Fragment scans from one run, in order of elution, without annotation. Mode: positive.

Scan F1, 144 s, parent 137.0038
M/Z | 77.987 | 86.003 | 86.992 | 95.010 | 95.999 | 99.987 | 104.015 | 107.000 | 116.004 | 125.010
intensity | 270 | 222 | 574 | 1000 | 446 | 51 | 341 | 47 | 136 | 130

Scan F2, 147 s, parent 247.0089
M/Z | 125.001 | 143.011 | 143.984 | 153.896 | 159.007 | 168.918 | 168.992 | 171.906 | 186.929 | 187.003
intensity | 237 | 582 | 277 | 286 | 1000 | 359 | 360 | 427 | 702 | 531

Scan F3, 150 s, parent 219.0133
M/Z | 99.003 | 125.974 | 141.002 | 143.929 | 143.980 | 145.985 | 158.954 | 159.008 | 176.982 | 219.013
intensity | 88 | 104 | 84 | 73 | 292 | 53 | 114 | 1000 | 60 | 132

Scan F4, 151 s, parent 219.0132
M/Z | 97.010 | 99.005 | 125.970 | 140.999 | 143.930 | 143.985 | 159.008 | 160.011 | 179.009 | 219.011
intensity | 93 | 92 | 45 | 139 | 53 | 274 | 1000 | 60 | 47 | 136

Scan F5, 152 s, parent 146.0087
M/Z | 72.938 | 86.993 | 87.907 | 90.948 | 95.010 | 104.012 | 118.906 | 126.963 | 134.918 | 136.919
intensity | 269 | 323 | 290 | 271 | 1000 | 319 | 303 | 281 | 468 | 277

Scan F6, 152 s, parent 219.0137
M/Z | 91.056 | 97.010 | 99.003 | 125.972 | 140.998 | 143.929 | 143.984 | 158.956 | 159.008 | 219.013
intensity | 62 | 51 | 126 | 46 | 160 | 75 | 260 | 188 | 1000 | 78

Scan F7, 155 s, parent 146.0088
M/Z | 72.936 | 85.999 | 86.991 | 90.951 | 95.010 | 104.013 | 106.978 | 108.960 | 109.991 | 136.918
intensity | 197 | 353 | 396 | 356 | 1000 | 435 | 204 | 191 | 171 | 217

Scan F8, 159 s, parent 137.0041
M/Z | 76.998 | 77.988 | 86.004 | 86.993 | 95.009 | 95.999 | 97.003 | 104.015 | 107.003 | 116.006
intensity | 90 | 284 | 178 | 1000 | 960 | 921 | 155 | 689 | 78 | 217

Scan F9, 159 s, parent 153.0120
M/Z | 74.924 | 78.996 | 97.009 | 101.013 | 106.976 | 108.991 | 110.021 | 123.008 | 140.978 | 141.017
intensity | 344 | 763 | 1000 | 554 | 374 | 506 | 314 | 425 | 593 | 291

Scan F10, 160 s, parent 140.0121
M/Z | 78.997 | 80.991 | 88.988 | 97.006 | 99.000 | 117.013 | 124.965 | 124.994 | 125.969 | 126.982
intensity | 552 | 317 | 289 | 1000 | 890 | 358 | 583 | 277 | 201 | 214

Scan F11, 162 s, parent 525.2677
M/Z | 142.051 | 148.069 | 214.091 | 226.066 | 226.089 | 277.117 | 284.172 | 367.220 | 481.280 | 525.265
intensity | 87 | 53 | 84 | 52 | 117 | 58 | 68 | 65 | 69 | 1000

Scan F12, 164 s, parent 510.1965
M/Z | 87.043 | 207.045 | 250.063 | 336.101 | 337.103 | 338.096 | 339.088 | 422.174 | 424.118 | 510.194
intensity | 136 | 159 | 616 | 1000 | 146 | 156 | 106 | 272 | 182 | 554

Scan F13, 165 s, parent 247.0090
M/Z | 125.002 | 143.012 | 143.985 | 153.894 | 159.007 | 168.918 | 168.994 | 171.906 | 186.929 | 187.002
intensity | 309 | 381 | 385 | 256 | 1000 | 330 | 231 | 419 | 512 | 597

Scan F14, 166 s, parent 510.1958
M/Z | 207.044 | 250.063 | 336.102 | 337.105 | 338.087 | 339.090 | 364.097 | 422.174 | 424.114 | 510.191
intensity | 167 | 598 | 1000 | 168 | 120 | 117 | 120 | 393 | 113 | 587

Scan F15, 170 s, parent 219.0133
M/Z | 88.989 | 122.982 | 140.998 | 143.985 | 145.980 | 158.951 | 159.006 | 201.002 | 201.998 | 219.013
intensity | 52 | 61 | 174 | 454 | 46 | 83 | 1000 | 52 | 51 | 111

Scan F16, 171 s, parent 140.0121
M/Z | 78.996 | 80.994 | 87.000 | 88.992 | 97.008 | 99.003 | 101.997 | 117.012 | 119.014 | 124.966
intensity | 587 | 248 | 118 | 143 | 1000 | 755 | 277 | 248 | 250 | 420

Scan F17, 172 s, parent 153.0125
M/Z | 74.931 | 78.997 | 97.008 | 101.014 | 104.996 | 109.010 | 110.021 | 118.018 | 123.009 | 141.017
intensity | 189 | 620 | 1000 | 530 | 348 | 278 | 390 | 362 | 439 | 417

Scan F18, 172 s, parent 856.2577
M/Z | 106.028 | 124.040 | 180.066 | 458.150 | 500.162 | 680.221 | 764.210 | 780.243 | 824.231 | 838.241
intensity | 489 | 1000 | 361 | 290 | 225 | 686 | 309 | 292 | 914 | 612

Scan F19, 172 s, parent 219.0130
M/Z | 97.007 | 99.004 | 125.974 | 134.076 | 140.996 | 143.930 | 143.984 | 152.026 | 158.955 | 159.009
intensity | 192 | 160 | 128 | 98 | 297 | 112 | 681 | 104 | 124 | 1000

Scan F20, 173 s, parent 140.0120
M/Z | 78.996 | 88.997 | 97.008 | 99.005 | 99.071 | 101.000 | 106.953 | 111.997 | 124.967 | 125.975
intensity | 513 | 125 | 1000 | 783 | 103 | 127 | 152 | 95 | 357 | 222

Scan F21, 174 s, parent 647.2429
M/Z | 114.056 | 142.051 | 196.096 | 232.055 | 473.151 | 559.224 | 560.228 | 561.229 | 605.230 | 647.242
intensity | 201 | 376 | 146 | 94 | 131 | 780 | 252 | 240 | 117 | 1000

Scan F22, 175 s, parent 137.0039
M/Z | 77.987 | 86.002 | 86.992 | 87.992 | 95.009 | 95.999 | 97.001 | 104.014 | 116.007 | 125.009
intensity | 286 | 247 | 845 | 113 | 663 | 1000 | 115 | 348 | 198 | 151

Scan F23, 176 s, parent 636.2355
M/Z | 160.076 | 178.087 | 179.090 | 206.082 | 207.086 | 618.222 | 636.233
intensity | 170 | 457 | 50 | 1000 | 122 | 41 | 278

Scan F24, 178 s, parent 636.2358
M/Z | 132.081 | 160.077 | 178.087 | 179.088 | 206.082 | 207.085 | 636.233
intensity | 66 | 160 | 474 | 49 | 1000 | 99 | 179

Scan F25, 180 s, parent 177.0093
M/Z | 86.003 | 86.997 | 95.009 | 96.007 | 104.015 | 105.012 | 116.006 | 117.005 | 125.011 | 147.006
intensity | 361 | 182 | 1000 | 355 | 500 | 231 | 147 | 166 | 136 | 100

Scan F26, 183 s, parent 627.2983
M/Z | 114.055 | 142.052 | 196.099 | 298.182 | 539.280 | 540.282 | 627.294
intensity | 68 | 127 | 65 | 72 | 1000 | 274 | 86

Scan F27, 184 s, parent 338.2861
M/Z | 116.071 | 119.958 | 125.110 | 142.088 | 154.134 | 157.098 | 166.136 | 226.156 | 227.159 | 338.283
intensity | 110 | 51 | 50 | 111 | 54 | 61 | 69 | 408 | 55 | 1000

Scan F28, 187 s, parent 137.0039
M/Z | 77.987 | 86.004 | 86.993 | 87.995 | 95.010 | 95.999 | 97.002 | 104.015 | 107.991 | 116.007
intensity | 157 | 432 | 849 | 87 | 856 | 1000 | 101 | 619 | 92 | 120

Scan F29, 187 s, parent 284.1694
M/Z | 176.073 | 188.075 | 212.072 | 213.077 | 214.086 | 226.088 | 240.104 | 254.118 | 255.131 | 284.166
intensity | 95 | 144 | 296 | 293 | 594 | 245 | 445 | 153 | 121 | 1000

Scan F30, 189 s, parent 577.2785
M/Z | 219.021 | 237.031 | 255.064 | 279.039 | 365.076 | 474.238 | 474.743 | 483.245 | 489.180 | 509.120
intensity | 402 | 531 | 870 | 299 | 487 | 1000 | 529 | 371 | 333 | 771

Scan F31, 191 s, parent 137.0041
M/Z | 76.998 | 77.988 | 86.003 | 86.991 | 87.999 | 95.010 | 96.000 | 104.015 | 105.012 | 116.005
intensity | 84 | 287 | 396 | 681 | 93 | 1000 | 691 | 351 | 73 | 113

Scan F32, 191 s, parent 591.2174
M/Z | 84.044 | 156.068 | 202.072 | 302.130 | 502.186 | 503.196 | 504.199 | 505.195 | 549.200 | 591.213
intensity | 97 | 199 | 288 | 469 | 100 | 1000 | 256 | 273 | 113 | 758

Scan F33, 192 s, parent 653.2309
M/Z | 236.089 | 463.262 | 531.254 | 543.229 | 549.218 | 550.221 | 551.214 | 573.259 | 574.261 | 653.228
intensity | 449 | 247 | 122 | 144 | 1000 | 192 | 229 | 336 | 123 | 564

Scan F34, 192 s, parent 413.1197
M/Z | 176.023 | 181.090 | 232.051 | 286.098 | 288.076 | 302.129 | 309.102 | 330.112 | 339.104 | 340.104
intensity | 208 | 220 | 259 | 247 | 213 | 350 | 1000 | 233 | 774 | 389

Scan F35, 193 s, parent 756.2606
M/Z | 160.077 | 178.087 | 206.082 | 207.086 | 678.245 | 679.249
intensity | 106 | 351 | 1000 | 100 | 484 | 120

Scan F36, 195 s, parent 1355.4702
M/Z | 178.087 | 206.082 | 207.086 | 678.245 | 679.248
intensity | 170 | 1000 | 130 | 574 | 184

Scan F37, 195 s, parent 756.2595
M/Z | 160.077 | 178.087 | 206.082 | 207.085 | 678.245 | 679.251
intensity | 100 | 363 | 1000 | 60 | 427 | 100

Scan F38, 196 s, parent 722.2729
M/Z | 106.029 | 124.040 | 180.066 | 206.083 | 518.169 | 536.177 | 578.191 | 620.202 | 638.211 | 722.271
intensity | 445 | 1000 | 653 | 576 | 291 | 289 | 471 | 426 | 937 | 583

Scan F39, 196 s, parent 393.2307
M/Z | 105.071 | 119.051 | 121.062 | 163.112 | 165.054 | 181.124 | 201.094 | 207.101 | 225.113 | 393.227
intensity | 64 | 64 | 62 | 422 | 156 | 107 | 70 | 148 | 410 | 1000

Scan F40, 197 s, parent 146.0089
M/Z | 72.937 | 86.004 | 86.993 | 90.948 | 95.008 | 95.999 | 104.014 | 116.006 | 133.919 | 134.921
intensity | 245 | 257 | 426 | 533 | 550 | 1000 | 501 | 360 | 213 | 383

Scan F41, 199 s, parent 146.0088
M/Z | 72.938 | 86.004 | 86.993 | 90.949 | 95.010 | 95.999 | 104.013 | 116.004 | 116.910 | 124.041
intensity | 430 | 625 | 533 | 469 | 910 | 1000 | 643 | 332 | 362 | 248

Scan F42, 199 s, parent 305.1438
M/Z | 91.055 | 123.045 | 135.083 | 156.094 | 159.081 | 171.118 | 175.076 | 199.113 | 212.083 | 245.113
intensity | 528 | 426 | 768 | 633 | 693 | 443 | 646 | 1000 | 553 | 565

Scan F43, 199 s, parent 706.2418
M/Z | 106.028 | 124.039 | 178.087 | 180.066 | 203.070 | 206.083 | 361.233 | 604.207 | 664.226 | 706.249
intensity | 205 | 454 | 210 | 1000 | 178 | 290 | 159 | 215 | 371 | 340

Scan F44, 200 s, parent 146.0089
M/Z | 86.003 | 86.993 | 90.954 | 94.968 | 95.009 | 95.997 | 104.015 | 116.007 | 116.118 | 135.927
intensity | 446 | 520 | 156 | 148 | 1000 | 236 | 486 | 344 | 146 | 151

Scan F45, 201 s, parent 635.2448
M/Z | 121.099 | 246.040 | 302.132 | 304.129 | 503.198 | 546.231 | 547.224 | 548.221 | 549.226 | 635.239
intensity | 108 | 131 | 186 | 105 | 384 | 183 | 1000 | 168 | 197 | 749

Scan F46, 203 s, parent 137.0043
M/Z | 76.996 | 77.987 | 86.003 | 86.968 | 86.992 | 87.986 | 95.010 | 95.999 | 104.015 | 116.006
intensity | 73 | 208 | 230 | 79 | 620 | 73 | 1000 | 802 | 444 | 118

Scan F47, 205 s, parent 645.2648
M/Z | 128.071 | 144.066 | 156.067 | 210.114 | 302.132 | 557.246 | 558.249 | 559.243 | 603.250 | 645.262
intensity | 267 | 75 | 171 | 104 | 101 | 1000 | 289 | 217 | 95 | 803

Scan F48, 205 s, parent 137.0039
M/Z | 74.976 | 77.986 | 86.003 | 86.993 | 87.997 | 94.988 | 95.010 | 95.998 | 104.015 | 116.005
intensity | 86 | 205 | 252 | 1000 | 77 | 66 | 920 | 296 | 255 | 109

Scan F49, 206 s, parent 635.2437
M/Z | 302.129 | 314.129 | 342.127 | 457.190 | 503.199 | 504.199 | 547.225 | 548.227 | 549.224 | 635.240
intensity | 275 | 147 | 102 | 127 | 264 | 109 | 1000 | 302 | 203 | 976

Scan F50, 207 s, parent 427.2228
M/Z | 79.021 | 95.086 | 107.088 | 109.103 | 119.087 | 145.098 | 189.164 | 239.180 | 303.200 | 304.202
intensity | 940 | 347 | 212 | 189 | 245 | 165 | 433 | 171 | 1000 | 165

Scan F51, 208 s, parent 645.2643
M/Z | 114.055 | 128.071 | 156.066 | 210.112 | 302.130 | 557.245 | 558.249 | 559.243 | 603.251 | 645.263
intensity | 94 | 332 | 292 | 131 | 144 | 1000 | 270 | 230 | 132 | 848

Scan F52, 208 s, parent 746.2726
M/Z | 132.080 | 160.076 | 178.087 | 206.082 | 207.082 | 262.105 | 644.240 | 686.251 | 687.255 | 746.268
intensity | 98 | 118 | 1000 | 311 | 102 | 81 | 78 | 198 | 67 | 513

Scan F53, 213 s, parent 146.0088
M/Z | 76.958 | 86.992 | 90.946 | 95.009 | 95.998 | 97.005 | 104.002 | 104.016 | 108.993 | 134.924
intensity | 228 | 817 | 514 | 1000 | 306 | 229 | 184 | 280 | 168 | 313

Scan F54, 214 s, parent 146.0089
M/Z | 77.986 | 86.002 | 86.994 | 90.947 | 94.989 | 95.009 | 96.000 | 97.003 | 104.013 | 105.018
intensity | 257 | 182 | 440 | 274 | 117 | 1000 | 658 | 230 | 664 | 154

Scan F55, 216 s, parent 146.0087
M/Z | 76.996 | 77.978 | 86.993 | 95.007 | 95.999 | 104.015 | 116.008 | 134.921 | 135.923 | 138.973
intensity | 180 | 176 | 484 | 1000 | 393 | 713 | 215 | 239 | 181 | 236

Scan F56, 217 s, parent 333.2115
M/Z | 79.054 | 93.067 | 105.072 | 119.074 | 144.094 | 160.955 | 205.121 | 247.050 | 287.202 | 288.203
intensity | 370 | 236 | 195 | 201 | 186 | 172 | 329 | 276 | 1000 | 182

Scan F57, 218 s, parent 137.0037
M/Z | 77.987 | 86.002 | 86.992 | 87.992 | 95.010 | 96.000 | 97.003 | 99.009 | 104.014 | 116.005
intensity | 405 | 246 | 1000 | 287 | 705 | 788 | 249 | 192 | 501 | 193

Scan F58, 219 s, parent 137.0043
M/Z | 77.988 | 86.004 | 86.992 | 87.930 | 95.010 | 95.998 | 97.003 | 102.947 | 104.015 | 116.007
intensity | 337 | 301 | 766 | 51 | 1000 | 909 | 84 | 52 | 652 | 202

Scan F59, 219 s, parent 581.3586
M/Z | 79.021 | 133.105 | 145.100 | 167.110 | 187.149 | 189.166 | 393.315 | 411.328 | 412.327 | 457.333
intensity | 760 | 201 | 198 | 204 | 447 | 344 | 408 | 686 | 257 | 1000

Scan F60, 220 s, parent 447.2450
M/Z | 185.097 | 201.090 | 213.089 | 223.112 | 241.122 | 251.107 | 269.118 | 281.158 | 309.147 | 327.160
intensity | 421 | 367 | 473 | 419 | 425 | 376 | 768 | 371 | 1000 | 484

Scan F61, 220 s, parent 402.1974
M/Z | 201.152 | 212.072 | 230.082 | 283.157 | 284.167 | 300.160 | 328.155 | 342.170 | 360.179 | 402.192
intensity | 121 | 162 | 149 | 136 | 125 | 272 | 193 | 233 | 157 | 1000

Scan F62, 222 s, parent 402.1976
M/Z | 184.078 | 212.071 | 213.079 | 230.078 | 283.152 | 284.163 | 300.163 | 328.151 | 342.170 | 402.193
intensity | 179 | 202 | 99 | 165 | 118 | 157 | 270 | 147 | 344 | 1000

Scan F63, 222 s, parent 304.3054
M/Z | 91.055 | 130.062 | 131.075 | 188.073 | 189.078 | 190.087 | 202.086 | 212.235 | 216.104 | 260.091
intensity | 1000 | 330 | 313 | 334 | 341 | 415 | 388 | 554 | 298 | 867

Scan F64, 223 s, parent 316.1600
M/Z | 130.065 | 131.072 | 144.080 | 157.087 | 201.152 | 228.067 | 233.144 | 244.103 | 246.076 | 316.157
intensity | 207 | 193 | 419 | 203 | 253 | 123 | 182 | 124 | 175 | 1000

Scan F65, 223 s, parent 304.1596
M/Z | 91.054 | 175.065 | 188.069 | 189.076 | 202.084 | 203.091 | 212.236 | 216.101 | 247.085 | 260.093
intensity | 489 | 399 | 619 | 408 | 952 | 387 | 894 | 1000 | 593 | 737

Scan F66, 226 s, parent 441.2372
M/Z | 79.022 | 95.086 | 133.100 | 189.165 | 213.167 | 239.180 | 259.169 | 285.184 | 317.212 | 363.221
intensity | 314 | 208 | 413 | 1000 | 211 | 253 | 500 | 349 | 463 | 312

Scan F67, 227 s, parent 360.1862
M/Z | 184.075 | 201.152 | 202.049 | 229.149 | 230.085 | 284.166 | 300.160 | 318.174 | 328.156 | 360.182
intensity | 113 | 98 | 119 | 96 | 108 | 116 | 106 | 191 | 210 | 1000

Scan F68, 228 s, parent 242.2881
M/Z | 71.087 | 84.960 | 90.932 | 103.981 | 148.026 | 167.077 | 189.163 | 198.993 | 200.010 | 242.288
intensity | 73 | 153 | 62 | 58 | 62 | 68 | 65 | 66 | 98 | 1000

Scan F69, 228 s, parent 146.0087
M/Z | 77.988 | 86.992 | 90.941 | 95.010 | 96.000 | 97.006 | 104.014 | 116.008 | 125.013 | 134.922
intensity | 448 | 247 | 132 | 1000 | 925 | 159 | 534 | 229 | 161 | 196

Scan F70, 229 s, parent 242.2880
M/Z | 143.076 | 149.140 | 163.997 | 166.972 | 180.989 | 181.952 | 181.998 | 198.999 | 200.005 | 242.285
intensity | 85 | 136 | 107 | 236 | 207 | 67 | 102 | 159 | 135 | 1000

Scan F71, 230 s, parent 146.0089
M/Z | 86.993 | 95.009 | 95.998 | 97.003 | 104.016 | 116.004 | 120.001 | 125.010 | 132.926 | 134.922
intensity | 778 | 1000 | 237 | 229 | 996 | 319 | 267 | 226 | 224 | 191

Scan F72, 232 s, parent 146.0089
M/Z | 70.960 | 77.008 | 86.003 | 95.010 | 95.979 | 95.999 | 104.014 | 107.991 | 116.997 | 125.014
intensity | 285 | 325 | 482 | 823 | 311 | 732 | 1000 | 343 | 299 | 550

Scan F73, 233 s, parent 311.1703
M/Z | 192.093 | 193.102 | 195.083 | 207.115 | 209.096 | 223.110 | 250.138 | 265.125 | 293.154 | 311.166
intensity | 559 | 523 | 563 | 595 | 775 | 552 | 627 | 571 | 698 | 1000

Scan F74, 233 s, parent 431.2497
M/Z | 195.118 | 209.096 | 211.111 | 223.114 | 265.160 | 267.140 | 283.172 | 293.155 | 311.166 | 329.177
intensity | 184 | 158 | 246 | 189 | 299 | 177 | 204 | 614 | 1000 | 412

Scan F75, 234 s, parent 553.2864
M/Z | 147.084 | 195.054 | 197.097 | 211.114 | 311.167 | 333.152 | 351.156 | 451.216 | 453.230 | 553.280
intensity | 142 | 100 | 112 | 112 | 173 | 173 | 715 | 107 | 1000 | 684

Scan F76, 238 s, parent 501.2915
M/Z | 107.085 | 135.081 | 163.077 | 163.113 | 227.143 | 243.139 | 255.141 | 295.170 | 313.181 | 383.222
intensity | 461 | 675 | 1000 | 196 | 179 | 186 | 586 | 522 | 956 | 345

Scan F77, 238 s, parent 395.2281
M/Z | 83.048 | 91.051 | 107.084 | 119.061 | 121.068 | 145.065 | 163.078 | 295.171 | 317.209 | 395.229
intensity | 579 | 282 | 449 | 309 | 351 | 276 | 1000 | 252 | 564 | 732

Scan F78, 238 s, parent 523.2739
M/Z | 93.069 | 156.094 | 253.122 | 255.134 | 313.185 | 335.162 | 336.162 | 423.218 | 435.220 | 523.271
intensity | 86 | 82 | 77 | 113 | 191 | 712 | 118 | 393 | 180 | 1000

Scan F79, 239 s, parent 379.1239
M/Z | 187.040 | 205.049 | 293.082 | 321.076 | 349.072 | 350.076 | 364.096 | 379.119
intensity | 229 | 38 | 126 | 39 | 896 | 179 | 82 | 1000

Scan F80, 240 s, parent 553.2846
M/Z | 223.148 | 305.153 | 306.160 | 331.129 | 349.142 | 351.177 | 451.212 | 452.212 | 453.224 | 553.281
intensity | 12 | 119 | 30 | 21 | 19 | 12 | 127 | 23 | 19 | 1000

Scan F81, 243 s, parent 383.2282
M/Z | 79.052 | 105.072 | 107.089 | 117.069 | 135.082 | 145.065 | 149.096 | 163.076 | 243.139 | 313.183
intensity | 670 | 568 | 790 | 561 | 1000 | 463 | 811 | 828 | 762 | 474

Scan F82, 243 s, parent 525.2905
M/Z | 117.066 | 199.118 | 295.171 | 335.160 | 336.163 | 369.194 | 423.210 | 437.229 | 438.237 | 525.283
intensity | 72 | 73 | 76 | 520 | 136 | 164 | 96 | 204 | 70 | 1000

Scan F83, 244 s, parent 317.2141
M/Z | 84.958 | 91.050 | 160.996 | 177.045 | 178.951 | 180.983 | 215.029 | 220.125 | 221.013 | 300.161
intensity | 874 | 612 | 772 | 639 | 616 | 725 | 1000 | 807 | 659 | 627

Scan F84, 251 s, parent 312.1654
M/Z | 199.062 | 212.072 | 213.080 | 214.086 | 226.087 | 240.102 | 242.082 | 268.099 | 284.166 | 312.161
intensity | 196 | 302 | 397 | 553 | 503 | 804 | 201 | 343 | 611 | 1000

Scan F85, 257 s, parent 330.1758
M/Z | 91.055 | 131.074 | 143.074 | 144.084 | 170.095 | 175.062 | 186.128 | 228.076 | 233.148 | 330.172
intensity | 110 | 175 | 244 | 150 | 98 | 148 | 186 | 106 | 293 | 1000

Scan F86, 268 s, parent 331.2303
M/Z | 79.024 | 91.052 | 149.022 | 174.907 | 214.868 | 240.267 | 306.845 | 308.897 | 326.898 | 331.226
intensity | 65 | 75 | 84 | 74 | 143 | 96 | 57 | 56 | 153 | 1000

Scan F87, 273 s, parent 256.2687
M/Z | 100.056 | 102.092 | 133.974 | 149.948 | 152.903 | 154.966 | 158.093 | 158.985 | 174.932 | 215.889
intensity | 1000 | 788 | 851 | 745 | 572 | 606 | 884 | 909 | 788 | 615

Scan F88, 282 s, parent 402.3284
M/Z | 83.883 | 100.039 | 105.032 | 118.046 | 148.076 | 160.062 | 178.072 | 290.196 | 355.881 | 402.323
intensity | 90 | 1000 | 128 | 314 | 341 | 153 | 401 | 262 | 95 | 516

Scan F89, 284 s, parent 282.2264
M/Z | 93.058 | 106.067 | 133.090 | 134.098 | 135.103 | 153.072 | 210.127 | 211.132 | 235.797 | 271.891
intensity | 51 | 201 | 131 | 1000 | 109 | 48 | 153 | 73 | 62 | 67

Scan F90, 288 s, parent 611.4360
M/Z | 177.136 | 266.102 | 274.857 | 283.271 | 310.863 | 317.210 | 318.213 | 327.169 | 595.431 | 611.432
intensity | 8 | 11 | 7 | 9 | 9 | 113 | 30 | 9 | 28 | 1000

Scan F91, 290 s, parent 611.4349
M/Z | 317.210 | 318.217 | 497.291 | 611.432
intensity | 162 | 27 | 9 | 1000

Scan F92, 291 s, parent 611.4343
M/Z | 105.068 | 202.920 | 205.192 | 264.868 | 293.086 | 310.901 | 317.208 | 318.208 | 542.179 | 611.435
intensity | 9 | 9 | 10 | 11 | 11 | 9 | 204 | 18 | 11 | 1000

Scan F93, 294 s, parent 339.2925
M/Z | 83.929 | 125.099 | 131.000 | 156.960 | 169.049 | 170.994 | 261.149 | 284.284 | 292.843 | 339.289
intensity | 66 | 44 | 47 | 43 | 43 | 46 | 40 | 34 | 72 | 1000

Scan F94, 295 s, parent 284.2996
M/Z | 72.045 | 88.074 | 92.948 | 116.106 | 210.884 | 228.897 | 230.896 | 233.901 | 238.878 | 284.296
intensity | 91 | 127 | 80 | 53 | 55 | 66 | 105 | 142 | 67 | 1000

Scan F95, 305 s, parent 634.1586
M/Z | 227.111 | 359.761 | 401.237 | 435.859 | 467.339 | 481.367 | 497.299 | 518.449 | 624.640 | 634.155
intensity | 39 | 39 | 37 | 45 | 37 | 34 | 49 | 35 | 35 | 1000

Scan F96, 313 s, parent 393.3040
M/Z | 101.908 | 149.028 | 150.027 | 151.031 | 207.021 | 237.880 | 248.021 | 281.174 | 282.182 | 393.298
intensity | 22 | 210 | 102 | 40 | 32 | 23 | 24 | 43 | 21 | 1000

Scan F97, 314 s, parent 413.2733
M/Z | 119.888 | 133.076 | 154.000 | 189.017 | 264.996 | 269.265 | 301.140 | 302.142 | 371.175 | 413.268
intensity | 36 | 28 | 44 | 46 | 33 | 33 | 114 | 71 | 36 | 1000

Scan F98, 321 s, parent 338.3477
M/Z | 72.078 | 83.084 | 95.084 | 107.086 | 109.100 | 121.103 | 149.134 | 303.304 | 321.317 | 338.343
intensity | 103 | 112 | 103 | 88 | 108 | 167 | 161 | 380 | 350 | 1000

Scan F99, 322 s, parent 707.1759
M/Z | 73.046 | 224.067 | 225.048 | 227.042 | 286.012 | 287.009 | 301.074 | 374.097 | 431.086 | 707.174
intensity | 11 | 13 | 12 | 18 | 13 | 11 | 13 | 12 | 11 | 1000

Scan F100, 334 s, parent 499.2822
M/Z | 123.034 | 154.007 | 162.909 | 163.906 | 174.985 | 175.093 | 182.885 | 232.048 | 288.898 | 499.280
intensity | 47 | 32 | 32 | 31 | 25 | 24 | 27 | 31 | 26 | 1000

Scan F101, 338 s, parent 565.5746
M/Z | 281.297 | 282.280 | 283.283 | 299.306 | 309.328 | 310.311 | 311.314 | 327.338 | 565.572
intensity | 169 | 1000 | 171 | 225 | 137 | 982 | 148 | 203 | 291

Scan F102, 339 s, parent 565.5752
M/Z | 281.295 | 282.280 | 283.283 | 299.307 | 309.326 | 310.311 | 311.314 | 327.339 | 328.338 | 565.570
intensity | 192 | 1000 | 141 | 186 | 180 | 947 | 150 | 240 | 46 | 313

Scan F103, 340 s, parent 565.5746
M/Z | 281.296 | 282.279 | 283.282 | 299.308 | 309.329 | 310.312 | 311.315 | 327.339 | 565.570
intensity | 155 | 983 | 161 | 247 | 152 | 1000 | 180 | 240 | 357

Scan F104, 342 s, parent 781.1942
M/Z | 167.057 | 268.003 | 298.086 | 300.059 | 301.060 | 355.069 | 357.074 | 358.070 | 373.102 | 781.188
intensity | 24 | 17 | 23 | 20 | 28 | 17 | 23 | 42 | 18 | 1000

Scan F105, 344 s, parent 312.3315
M/Z | 105.023 | 143.087 | 151.081 | 188.083 | 212.073 | 214.961 | 235.164 | 268.086 | 269.069 | 306.859
intensity | 394 | 994 | 702 | 665 | 601 | 643 | 564 | 1000 | 473 | 516

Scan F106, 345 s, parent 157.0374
M/Z | 74.937 | 79.020 | 92.948 | 133.977
intensity | 173 | 1000 | 106 | 45

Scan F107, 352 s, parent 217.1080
M/Z | 91.053 | 94.904 | 128.923 | 132.083 | 176.021 | 188.120 | 190.085 | 217.106
intensity | 114 | 102 | 75 | 66 | 66 | 62 | 59 | 1000

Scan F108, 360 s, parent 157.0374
M/Z | 74.937 | 78.086 | 79.020 | 92.948 | 93.957 | 110.958 | 133.977
intensity | 123 | 43 | 1000 | 146 | 40 | 79 | 53

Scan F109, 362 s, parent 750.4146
M/Z | 693.356 | 694.358 | 709.384 | 710.388 | 711.388
intensity | 101 | 62 | 1000 | 377 | 255

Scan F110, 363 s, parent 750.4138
M/Z | 331.144 | 693.356 | 694.358 | 695.348 | 709.385 | 710.388 | 711.383
intensity | 41 | 111 | 56 | 49 | 1000 | 400 | 358

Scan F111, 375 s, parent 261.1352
M/Z | 133.065 | 154.947 | 170.997 | 177.015 | 189.007 | 194.009 | 226.867 | 230.958 | 246.910 | 261.133
intensity | 67 | 75 | 129 | 49 | 46 | 125 | 54 | 47 | 49 | 1000

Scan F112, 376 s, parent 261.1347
M/Z | 95.051 | 112.954 | 154.953 | 156.987 | 159.080 | 169.054 | 171.000 | 180.981 | 194.008 | 261.131
intensity | 61 | 48 | 61 | 65 | 44 | 45 | 164 | 51 | 164 | 1000

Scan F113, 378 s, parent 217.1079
M/Z | 80.947 | 95.950 | 134.095 | 144.926 | 212.929 | 217.108
intensity | 171 | 136 | 54 | 59 | 43 | 1000

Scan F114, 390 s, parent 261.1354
M/Z | 92.947 | 103.051 | 107.050 | 122.062 | 139.925 | 170.999 | 174.069 | 180.991 | 194.015 | 261.132
intensity | 55 | 43 | 52 | 59 | 53 | 152 | 63 | 44 | 60 | 1000

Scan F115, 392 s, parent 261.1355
M/Z | 79.022 | 106.934 | 124.935 | 144.083 | 144.980 | 162.986 | 170.998 | 189.002 | 230.127 | 248.001
intensity | 408 | 438 | 428 | 424 | 325 | 331 | 1000 | 382 | 390 | 459

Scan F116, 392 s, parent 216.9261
M/Z | 90.976 | 94.902 | 107.065 | 112.910 | 116.974 | 118.968 | 121.100 | 148.979 | 153.935 | 162.109
intensity | 596 | 545 | 855 | 511 | 1000 | 519 | 523 | 553 | 349 | 664

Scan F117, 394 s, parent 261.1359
M/Z | 81.049 | 92.054 | 133.105 | 147.081 | 154.953 | 155.046 | 157.953 | 170.994 | 228.899 | 261.132
intensity | 78 | 78 | 63 | 86 | 76 | 74 | 80 | 134 | 86 | 1000

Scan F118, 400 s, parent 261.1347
M/Z | 81.103 | 121.066 | 133.069 | 152.988 | 154.945 | 170.994 | 194.011 | 220.865 | 233.904 | 261.134
intensity | 98 | 65 | 130 | 95 | 91 | 128 | 127 | 63 | 69 | 1000

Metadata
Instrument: Maxis II HD Bruker q-TOF
Preparation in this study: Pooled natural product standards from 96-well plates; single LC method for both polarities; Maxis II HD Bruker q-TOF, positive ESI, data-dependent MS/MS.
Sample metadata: run type: standard
Project: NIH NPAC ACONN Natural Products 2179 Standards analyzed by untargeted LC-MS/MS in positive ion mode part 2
